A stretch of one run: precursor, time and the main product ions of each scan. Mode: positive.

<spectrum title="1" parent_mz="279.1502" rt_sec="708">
<mz>135.102 140.046 165.962 166.021 171.964 175.150 176.036 179.969 196.121 212.139 214.014 222.021 228.031 236.139 239.152 260.138 276.137</mz>
<height>10 53 58 36 46 38 43 44 48 19 100 34 41 43 42 37 29</height>
</spectrum>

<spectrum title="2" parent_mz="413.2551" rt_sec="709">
<mz>128.840 163.078 172.127 177.090 181.087 197.073 216.071 219.142 263.140 267.117 274.143 277.140 301.142 343.148 357.191 357.241 398.056 411.200</mz>
<height>66 68 63 78 68 69 78 65 74 99 63 66 76 65 88 84 76 100</height>
</spectrum>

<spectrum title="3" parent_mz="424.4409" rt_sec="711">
<mz>123.052 133.110 136.133 137.096 154.159 155.110 166.026 172.171 186.182 193.122 233.042 277.186 287.115 308.197 309.172 361.259 363.172 363.251</mz>
<height>54 46 47 46 94 59 46 100 84 47 57 48 47 47 46 56 46 49</height>
</spectrum>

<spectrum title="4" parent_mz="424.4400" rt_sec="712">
<mz>123.081 125.132 139.103 159.969 172.170 175.032 177.129 179.065 186.187 194.119 195.060 221.085 237.112 251.127 343.225 349.181 359.257 391.195</mz>
<height>36 46 42 66 100 38 46 39 36 36 65 38 38 47 38 39 37 37</height>
</spectrum>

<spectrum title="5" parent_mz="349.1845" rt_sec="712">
<mz>123.044 123.080 161.136 165.056 180.145 193.083 207.142 211.108 221.108 235.094 259.177 265.114 293.112 347.131 347.195 347.206 347.221 349.185</mz>
<height>34 40 28 38 31 30 28 31 52 55 28 38 35 33 62 38 66 100</height>
</spectrum>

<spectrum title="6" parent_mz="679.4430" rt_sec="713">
<mz>138.061 163.108 226.955 237.110 270.965 299.141 377.229 421.376 429.096 495.261 551.332 607.393 608.388 609.391 614.574 663.455 677.440 677.547</mz>
<height>42 40 95 48 36 38 39 40 61 65 45 100 42 76 51 64 88 42</height>
</spectrum>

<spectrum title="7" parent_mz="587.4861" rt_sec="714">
<mz>158.967 193.084 196.099 207.146 314.218 331.146 335.113 417.268 417.353 452.292 457.308 525.507 584.904 585.304 585.353 585.453 585.493 585.530</mz>
<height>43 42 39 42 37 41 37 55 53 41 41 41 70 54 65 100 84 61</height>
</spectrum>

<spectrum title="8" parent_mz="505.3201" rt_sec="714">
<mz>123.042 193.084 236.807 253.155 287.146 335.237 371.177 417.268 444.370 449.308 460.286 473.328 475.184 502.314 502.370 503.298 503.329 503.392</mz>
<height>49 43 34 44 43 38 38 32 31 31 31 33 31 53 49 82 100 66</height>
</spectrum>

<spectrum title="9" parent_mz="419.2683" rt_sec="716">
<mz>123.084 124.055 139.040 158.959 171.104 207.102 213.071 215.110 277.177 293.126 301.169 323.176 333.162 361.239 401.295 417.251 417.336 419.274</mz>
<height>17 21 19 16 17 16 15 17 16 20 17 15 15 16 17 24 31 100</height>
</spectrum>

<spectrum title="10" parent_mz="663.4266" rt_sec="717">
<mz>115.866 123.046 127.146 158.962 186.125 226.951 234.040 277.180 284.293 354.894 355.262 391.291 444.240 607.399 608.393 660.593 661.393 663.435</mz>
<height>38 66 36 67 37 100 37 46 37 36 45 50 37 48 38 54 72 100</height>
</spectrum>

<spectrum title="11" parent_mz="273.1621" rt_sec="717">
<mz>103.014 106.070 106.085 109.063 109.095 119.084 132.078 140.072 154.095 155.068 162.108 165.051 179.142 186.119 189.121 198.110 207.870 271.151</mz>
<height>73 45 63 53 65 50 68 65 100 75 43 58 53 78 95 72 73 63</height>
</spectrum>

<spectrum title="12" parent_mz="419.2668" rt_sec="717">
<mz>171.064 191.069 193.081 197.039 235.125 248.096 249.116 271.157 291.153 292.241 292.850 355.261 359.255 374.178 417.248 417.298 417.378 419.272</mz>
<height>24 20 22 17 22 19 17 30 25 18 20 17 31 20 27 39 26 100</height>
</spectrum>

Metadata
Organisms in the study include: Acropora, Porites
Mass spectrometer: maXis
Preparation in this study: Tissue discs extracted in 70% methanol/30% water; Bruker maXis qTOF, water-acetonitrile gradient with 0.1% formic acid, 0.5 ml/min, positive mode data-dependent MS/MS.
Sample: method: maXis qTOF positive mode; material: coral or algae tissue disc; setting: Malden island; transect sample: C; extract: 70% methanol
Study: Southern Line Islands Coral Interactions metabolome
